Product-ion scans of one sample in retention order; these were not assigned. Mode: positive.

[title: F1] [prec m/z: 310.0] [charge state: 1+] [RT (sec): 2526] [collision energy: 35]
n M/Z RelativeIntensity
1 176.9 128
2 201.9 123
3 203.9 190
4 208.0 64
5 208.9 97
6 244.0 343
7 244.9 204
8 245.9 614
9 247.0 180
10 266.9 60
11 267.9 562
12 281.0 134
13 281.9 999
14 282.9 127

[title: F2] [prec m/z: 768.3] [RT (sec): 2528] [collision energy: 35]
n M/Z RelativeIntensity
1 291.2 286
2 309.1 999
3 327.0 485
4 521.1 369
5 539.1 374
6 556.9 585
7 557.1 533
8 607.2 325
9 732.7 384
10 733.0 456
11 749.0 351
12 749.3 300
13 749.9 284
14 751.1 252

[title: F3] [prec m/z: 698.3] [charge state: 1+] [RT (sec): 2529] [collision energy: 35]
n M/Z RelativeIntensity
1 221.0 999
2 424.6 441
3 424.9 298
4 537.1 310
5 617.9 253
6 645.0 276
7 662.0 472
8 662.3 571
9 662.8 936
10 665.3 264
11 679.0 265
12 680.0 230
13 680.2 242
14 681.0 230

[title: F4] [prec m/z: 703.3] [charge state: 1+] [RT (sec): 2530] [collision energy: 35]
n M/Z RelativeIntensity
1 465.3 97
2 483.3 858
3 484.3 220
4 509.2 172
5 510.2 63
6 527.2 999
7 528.2 208
8 641.2 284
9 642.1 79
10 657.2 51
11 659.2 702
12 660.2 144
13 685.2 437
14 686.1 140

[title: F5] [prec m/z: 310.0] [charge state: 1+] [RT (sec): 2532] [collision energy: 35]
n M/Z RelativeIntensity
1 176.9 132
2 201.9 132
3 203.9 271
4 208.9 90
5 244.0 394
6 245.0 245
7 246.0 763
8 246.9 161
9 266.8 99
10 267.9 777
11 268.8 97
12 280.9 145
13 281.9 999
14 282.8 142

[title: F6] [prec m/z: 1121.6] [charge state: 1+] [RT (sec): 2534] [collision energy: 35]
n M/Z RelativeIntensity
1 457.2 23
2 615.2 27
3 863.2 23
4 863.5 22
5 975.0 52
6 994.5 62
7 1037.5 39
8 1037.7 26
9 1065.6 999
10 1095.6 35
11 1105.6 212

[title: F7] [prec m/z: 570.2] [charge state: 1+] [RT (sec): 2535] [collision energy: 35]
n M/Z RelativeIntensity
1 230.9 372
2 248.8 440
3 260.8 82
4 302.8 92
5 388.9 636
6 406.8 879
7 407.8 167
8 424.7 999
9 425.7 118
10 459.8 75
11 460.0 78
12 505.8 73
13 541.3 217
14 541.7 108

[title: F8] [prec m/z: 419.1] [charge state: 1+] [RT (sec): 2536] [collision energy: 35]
n M/Z RelativeIntensity
1 287.0 999
2 288.0 112

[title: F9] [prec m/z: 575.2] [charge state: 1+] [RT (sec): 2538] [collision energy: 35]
n M/Z RelativeIntensity
1 242.9 20
2 287.0 31
3 355.1 446
4 356.1 83
5 399.1 675
6 400.1 108
7 402.9 25
8 489.0 20
9 492.2 21
10 531.1 999
11 532.1 220
12 557.5 26

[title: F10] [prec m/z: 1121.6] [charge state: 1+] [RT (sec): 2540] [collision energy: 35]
n M/Z RelativeIntensity
1 457.3 45
2 615.1 62
3 863.4 30
4 948.5 24
5 975.0 63
6 994.5 68
7 1037.3 25
8 1037.6 51
9 1061.5 26
10 1065.5 999
11 1095.6 37
12 1105.6 233

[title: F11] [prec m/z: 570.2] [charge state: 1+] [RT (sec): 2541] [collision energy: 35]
n M/Z RelativeIntensity
1 230.8 542
2 248.9 558
3 302.7 117
4 302.9 109
5 388.8 729
6 389.9 118
7 406.8 999
8 407.6 131
9 407.9 139
10 424.7 995
11 425.8 111
12 541.2 234
13 541.4 193
14 541.7 153

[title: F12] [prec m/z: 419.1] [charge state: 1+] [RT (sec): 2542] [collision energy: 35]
n M/Z RelativeIntensity
1 287.0 999
2 288.0 78

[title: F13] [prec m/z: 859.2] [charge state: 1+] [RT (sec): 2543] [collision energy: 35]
n M/Z RelativeIntensity
1 309.0 26
2 441.0 999
3 442.0 90

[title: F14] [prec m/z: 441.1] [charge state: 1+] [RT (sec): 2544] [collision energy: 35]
n M/Z RelativeIntensity
1 154.9 81
2 308.9 999
3 309.9 148
4 373.6 23
5 373.8 23
6 430.6 29

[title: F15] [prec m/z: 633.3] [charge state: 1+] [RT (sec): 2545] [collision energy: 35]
n M/Z RelativeIntensity
1 309.1 27
2 347.1 22
3 365.0 55
4 421.1 50
5 471.1 999
6 472.1 217
7 473.0 35
8 473.2 37

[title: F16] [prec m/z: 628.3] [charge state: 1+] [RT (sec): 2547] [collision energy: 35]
n M/Z RelativeIntensity
1 269.1 454
2 340.7 27
3 341.0 35
4 413.2 391
5 431.0 535
6 448.5 55
7 448.8 45
8 464.2 27
9 571.1 25
10 575.1 681
11 585.1 63
12 592.7 999
13 602.6 24
14 609.2 36

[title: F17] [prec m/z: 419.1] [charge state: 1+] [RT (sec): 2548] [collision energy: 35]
n M/Z RelativeIntensity
1 287.0 999
2 288.0 77

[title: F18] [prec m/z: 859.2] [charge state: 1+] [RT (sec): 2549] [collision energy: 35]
n M/Z RelativeIntensity
1 441.0 999
2 442.0 59

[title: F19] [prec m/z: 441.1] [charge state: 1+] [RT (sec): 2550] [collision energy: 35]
n M/Z RelativeIntensity
1 154.9 92
2 279.1 31
3 309.0 999
4 310.0 182
5 367.0 22
6 372.9 25
7 421.2 21
8 422.3 22
9 423.1 27

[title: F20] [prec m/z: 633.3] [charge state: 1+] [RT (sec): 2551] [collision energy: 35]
n M/Z RelativeIntensity
1 309.1 32
2 347.1 31
3 365.1 44
4 421.1 41
5 471.2 999
6 472.2 229
7 473.2 62

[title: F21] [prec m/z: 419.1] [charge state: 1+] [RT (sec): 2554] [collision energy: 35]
n M/Z RelativeIntensity
1 287.0 999
2 288.0 69

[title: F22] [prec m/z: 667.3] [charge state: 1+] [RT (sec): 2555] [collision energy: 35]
n M/Z RelativeIntensity
1 452.2 126
2 453.2 44
3 478.2 28
4 495.8 35
5 496.1 37
6 510.0 112
7 511.0 24
8 511.2 26
9 591.0 26
10 591.2 25
11 617.0 70
12 618.1 35
13 635.1 999
14 636.1 324

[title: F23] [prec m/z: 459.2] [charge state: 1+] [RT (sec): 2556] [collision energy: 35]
n M/Z RelativeIntensity
1 133.0 33
2 135.0 168
3 175.0 279
4 186.9 24
5 193.0 372
6 193.9 22
7 194.1 21
8 211.0 999
9 211.9 58
10 230.8 20
11 423.0 193
12 424.0 23
13 440.3 34
14 440.9 91

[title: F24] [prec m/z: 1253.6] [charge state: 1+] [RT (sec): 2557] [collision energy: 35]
n M/Z RelativeIntensity
1 421.3 736
2 439.2 962
3 457.1 775
4 618.8 554
5 619.1 470
6 764.8 499
7 782.5 454
8 782.9 876
9 975.0 999
10 1089.1 342
11 1107.0 809
12 1120.8 805
13 1121.1 857
14 1204.4 345

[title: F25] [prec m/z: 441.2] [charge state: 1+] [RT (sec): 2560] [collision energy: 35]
n M/Z RelativeIntensity
1 202.9 999
2 261.1 981
3 262.1 176
4 279.0 573
5 279.2 480
6 280.2 134
7 308.8 118
8 309.0 98
9 321.3 136
10 397.2 110
11 397.6 94
12 422.1 105
13 423.0 165
14 423.3 271

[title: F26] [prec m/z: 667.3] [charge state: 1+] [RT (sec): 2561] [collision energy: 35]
n M/Z RelativeIntensity
1 452.1 150
2 453.1 32
3 478.2 31
4 496.0 78
5 496.9 23
6 510.0 115
7 511.1 33
8 590.9 24
9 591.2 27
10 617.1 78
11 617.7 20
12 618.1 41
13 635.1 999
14 636.1 303

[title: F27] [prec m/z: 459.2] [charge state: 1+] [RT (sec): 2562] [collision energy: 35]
n M/Z RelativeIntensity
1 133.0 48
2 135.0 140
3 175.0 271
4 193.0 347
5 211.0 999
6 212.0 52
7 231.0 44
8 405.0 23
9 423.0 127
10 440.3 33
11 440.5 28
12 441.0 109
13 449.0 76
14 449.5 45

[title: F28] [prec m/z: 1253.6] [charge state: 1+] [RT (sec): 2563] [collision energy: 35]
n M/Z RelativeIntensity
1 421.3 418
2 439.0 758
3 439.2 965
4 457.1 622
5 603.0 320
6 619.0 486
7 632.9 460
8 764.9 474
9 782.7 612
10 782.9 579
11 975.0 999
12 1107.0 515
13 1120.8 823
14 1121.1 917

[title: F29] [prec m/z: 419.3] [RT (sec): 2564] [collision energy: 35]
n M/Z RelativeIntensity
1 143.0 132
2 157.0 31
3 203.1 108
4 221.1 232
5 239.0 559
6 256.8 103
7 287.0 999
8 287.9 22
9 288.1 34
10 304.9 39
11 383.0 133
12 400.9 284

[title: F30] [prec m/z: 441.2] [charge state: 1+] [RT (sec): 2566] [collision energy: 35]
n M/Z RelativeIntensity
1 203.0 999
2 204.0 58
3 261.0 719
4 262.0 111
5 262.2 90
6 279.1 443
7 280.1 115
8 321.1 63
9 369.9 46
10 372.2 48
11 387.9 73
12 404.3 45
13 421.5 40
14 423.2 172

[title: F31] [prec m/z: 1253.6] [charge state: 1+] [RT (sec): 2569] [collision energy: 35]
n M/Z RelativeIntensity
1 420.9 357
2 421.2 495
3 439.1 959
4 457.2 999
5 619.0 645
6 764.9 634
7 782.8 557
8 783.1 467
9 812.6 396
10 975.0 752
11 1107.0 660
12 1120.8 793
13 1121.0 878
14 1121.2 959

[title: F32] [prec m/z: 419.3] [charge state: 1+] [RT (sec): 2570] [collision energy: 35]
n M/Z RelativeIntensity
1 142.9 185
2 156.9 50
3 157.1 46
4 161.0 36
5 203.1 136
6 221.1 410
7 238.9 706
8 256.8 155
9 287.0 999
10 288.0 140
11 304.8 50
12 305.0 53
13 383.0 144
14 400.8 380

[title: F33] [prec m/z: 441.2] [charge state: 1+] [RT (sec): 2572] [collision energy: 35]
n M/Z RelativeIntensity
1 202.9 988
2 203.9 87
3 261.1 999
4 262.1 143
5 262.3 96
6 279.2 590
7 279.8 116
8 280.1 102
9 280.3 112
10 381.0 82
11 382.2 85
12 422.4 94
13 423.0 109
14 423.3 114

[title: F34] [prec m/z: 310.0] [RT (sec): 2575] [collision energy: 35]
n M/Z RelativeIntensity
1 176.9 141
2 201.9 142
3 202.9 75
4 203.9 261
5 209.0 79
6 244.0 412
7 245.0 188
8 246.0 743
9 246.9 245
10 266.9 80
11 267.8 686
12 281.0 167
13 281.9 999
14 282.9 83

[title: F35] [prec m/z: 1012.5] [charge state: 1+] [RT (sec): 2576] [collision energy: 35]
n M/Z RelativeIntensity
1 800.2 22
2 962.2 999
3 963.1 351
4 978.1 23
5 988.5 43
6 992.3 23
7 993.4 26
8 994.2 457
9 995.2 135

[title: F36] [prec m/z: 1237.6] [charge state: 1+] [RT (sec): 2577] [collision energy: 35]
n M/Z RelativeIntensity
1 423.0 284
2 423.3 358
3 441.2 290
4 581.1 282
5 581.5 174
6 599.1 535
7 616.7 236
8 617.0 339
9 810.8 174
10 1073.0 287
11 1073.2 323
12 1090.3 199
13 1091.0 999
14 1218.1 230

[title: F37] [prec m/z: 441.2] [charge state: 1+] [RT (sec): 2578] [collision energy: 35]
n M/Z RelativeIntensity
1 203.0 999
2 203.8 135
3 261.1 622
4 261.3 578
5 279.1 516
6 279.9 119
7 280.1 130
8 295.0 131
9 308.9 287
10 367.4 126
11 370.1 137
12 423.2 393
13 431.5 172
14 432.2 144

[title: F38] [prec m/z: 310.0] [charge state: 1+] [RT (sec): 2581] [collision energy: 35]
n M/Z RelativeIntensity
1 176.9 122
2 201.9 153
3 203.8 206
4 208.0 85
5 209.0 103
6 243.9 311
7 245.0 245
8 246.0 675
9 247.0 230
10 266.8 85
11 267.8 674
12 280.9 170
13 282.0 999
14 283.0 140

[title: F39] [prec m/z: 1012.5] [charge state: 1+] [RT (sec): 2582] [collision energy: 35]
n M/Z RelativeIntensity
1 800.1 23
2 848.3 21
3 962.1 999
4 963.2 426
5 978.1 28
6 992.1 22
7 993.3 21
8 994.1 546
9 995.1 176

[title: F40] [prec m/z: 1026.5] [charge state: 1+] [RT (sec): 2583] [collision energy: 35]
n M/Z RelativeIntensity
1 814.2 25
2 862.2 24
3 976.2 999
4 977.2 151
5 994.1 22
6 1008.2 523
7 1009.0 36
8 1009.3 45
9 1011.6 39

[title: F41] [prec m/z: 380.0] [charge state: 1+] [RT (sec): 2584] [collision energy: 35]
n M/Z RelativeIntensity
1 310.0 126
2 311.0 401
3 311.9 999
4 312.8 121

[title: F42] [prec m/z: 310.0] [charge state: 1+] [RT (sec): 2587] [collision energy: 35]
n M/Z RelativeIntensity
1 176.9 115
2 201.9 126
3 203.9 276
4 208.0 80
5 209.0 120
6 244.0 389
7 245.0 221
8 245.9 758
9 246.9 182
10 266.9 81
11 267.8 737
12 281.0 122
13 281.9 999
14 282.9 93

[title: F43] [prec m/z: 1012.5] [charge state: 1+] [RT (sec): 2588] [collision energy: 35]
n M/Z RelativeIntensity
1 800.2 29
2 848.3 29
3 849.2 21
4 962.2 999
5 963.2 407
6 978.2 29
7 992.1 24
8 992.3 29
9 994.1 645
10 995.0 160

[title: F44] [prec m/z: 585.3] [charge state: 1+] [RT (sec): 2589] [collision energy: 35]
n M/Z RelativeIntensity
1 329.1 999
2 330.0 156
3 331.0 21
4 337.1 21
5 423.1 24

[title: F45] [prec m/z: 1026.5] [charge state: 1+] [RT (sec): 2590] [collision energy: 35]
n M/Z RelativeIntensity
1 863.2 20
2 976.2 999
3 977.1 168
4 994.1 20
5 1008.1 520
6 1009.2 91

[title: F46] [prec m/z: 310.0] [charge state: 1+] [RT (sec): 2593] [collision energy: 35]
n M/Z RelativeIntensity
1 176.9 112
2 201.9 132
3 203.9 245
4 209.0 85
5 243.9 294
6 245.0 174
7 246.0 599
8 247.0 155
9 266.8 85
10 267.8 574
11 268.8 81
12 281.0 126
13 281.9 999
14 283.0 145

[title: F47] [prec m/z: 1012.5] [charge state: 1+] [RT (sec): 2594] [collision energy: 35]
n M/Z RelativeIntensity
1 800.3 32
2 848.4 22
3 849.4 29
4 962.2 999
5 963.2 476
6 978.1 49
7 979.4 29
8 991.8 30
9 993.4 28
10 994.2 475
11 995.2 182

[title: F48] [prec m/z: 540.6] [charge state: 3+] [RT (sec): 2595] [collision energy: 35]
n M/Z RelativeIntensity
1 491.1 144
2 491.4 177
3 491.8 54
4 497.7 50
5 509.5 87
6 509.8 93
7 521.0 67
8 525.6 60
9 582.6 45
10 679.8 69
11 680.2 45
12 736.3 999
13 736.7 756
14 737.2 302

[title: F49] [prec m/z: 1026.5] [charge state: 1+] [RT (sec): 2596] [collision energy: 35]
n M/Z RelativeIntensity
1 976.1 999
2 977.2 171
3 994.1 32
4 1007.4 21
5 1008.1 449
6 1009.1 69

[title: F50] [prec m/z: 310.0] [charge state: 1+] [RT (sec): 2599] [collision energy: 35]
n M/Z RelativeIntensity
1 176.9 105
2 201.9 96
3 203.9 165
4 209.0 76
5 239.9 61
6 244.0 236
7 245.0 183
8 246.0 672
9 247.0 187
10 267.9 580
11 268.9 60
12 280.9 137
13 281.9 999
14 282.9 110

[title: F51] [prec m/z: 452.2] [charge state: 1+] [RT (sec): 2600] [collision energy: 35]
n M/Z RelativeIntensity
1 184.0 999
2 184.9 62
3 319.0 34
4 434.1 372
5 435.1 68

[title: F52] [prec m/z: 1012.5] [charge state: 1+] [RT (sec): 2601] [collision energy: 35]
n M/Z RelativeIntensity
1 848.3 35
2 961.1 20
3 962.2 999
4 963.2 424
5 978.1 72
6 979.0 20
7 979.2 27
8 980.2 25
9 992.2 39
10 993.2 28
11 993.4 37
12 994.2 501
13 995.1 154

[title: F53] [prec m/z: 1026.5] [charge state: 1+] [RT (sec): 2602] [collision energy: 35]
n M/Z RelativeIntensity
1 847.3 20
2 863.1 25
3 863.4 21
4 864.2 26
5 976.1 999
6 977.1 189
7 1007.1 22
8 1008.2 479
9 1009.2 95

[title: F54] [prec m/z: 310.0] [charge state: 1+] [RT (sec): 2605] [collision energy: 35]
n M/Z RelativeIntensity
1 176.9 120
2 201.9 152
3 203.9 231
4 209.1 88
5 243.9 302
6 244.9 209
7 245.9 620
8 247.0 164
9 266.8 58
10 267.8 624
11 268.8 81
12 281.0 144
13 281.9 999
14 282.9 118

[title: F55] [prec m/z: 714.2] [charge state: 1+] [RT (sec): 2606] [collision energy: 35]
n M/Z RelativeIntensity
1 297.0 758
2 315.0 425
3 339.0 412
4 381.0 519
5 455.0 435
6 467.0 359
7 484.9 999
8 490.8 409
9 491.0 318
10 502.9 320
11 503.1 323
12 520.6 321
13 520.9 343
14 643.2 227

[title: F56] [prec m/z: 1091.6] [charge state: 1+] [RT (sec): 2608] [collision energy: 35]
n M/Z RelativeIntensity
1 421.2 448
2 439.2 560
3 615.1 999
4 764.3 343
5 764.8 733
6 798.2 397
7 829.8 686
8 915.0 378
9 927.3 345
10 929.1 429
11 929.4 430
12 930.2 401
13 944.9 743
14 945.2 900

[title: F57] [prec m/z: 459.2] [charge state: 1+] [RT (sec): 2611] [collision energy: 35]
n M/Z RelativeIntensity
1 133.0 24
2 135.0 87
3 175.1 179
4 193.1 143
5 211.0 999
6 397.0 63
7 423.0 214
8 440.6 90
9 440.9 84

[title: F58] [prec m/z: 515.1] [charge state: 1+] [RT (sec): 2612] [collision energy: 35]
n M/Z RelativeIntensity
1 184.9 34
2 339.1 45
3 351.1 29
4 353.0 999
5 354.0 123
6 425.0 114
7 479.0 32
8 479.2 30
9 485.4 26
10 495.2 40
11 497.2 48
12 500.0 233
13 500.9 51
14 501.1 56

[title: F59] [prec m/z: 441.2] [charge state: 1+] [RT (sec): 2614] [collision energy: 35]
n M/Z RelativeIntensity
1 279.1 999
2 280.0 190
3 280.1 195
4 311.7 123
5 318.8 125
6 321.0 305
7 322.2 113
8 351.1 207
9 385.7 116
10 422.3 146
11 422.6 109
12 423.1 510
13 424.1 135
14 431.2 185

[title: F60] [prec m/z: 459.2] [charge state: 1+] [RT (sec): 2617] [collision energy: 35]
n M/Z RelativeIntensity
1 133.0 28
2 135.0 101
3 175.0 157
4 193.1 156
5 211.1 999
6 370.1 30
7 397.0 64
8 423.0 211
9 440.6 50
10 440.9 69
11 451.0 62

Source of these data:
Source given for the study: Lotus japonicus
Mass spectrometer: LTQ-FT (Thermo Fisher Scientific)
Run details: tissue: stem; ecotype: B-129; organism: Lotus japonicus
Data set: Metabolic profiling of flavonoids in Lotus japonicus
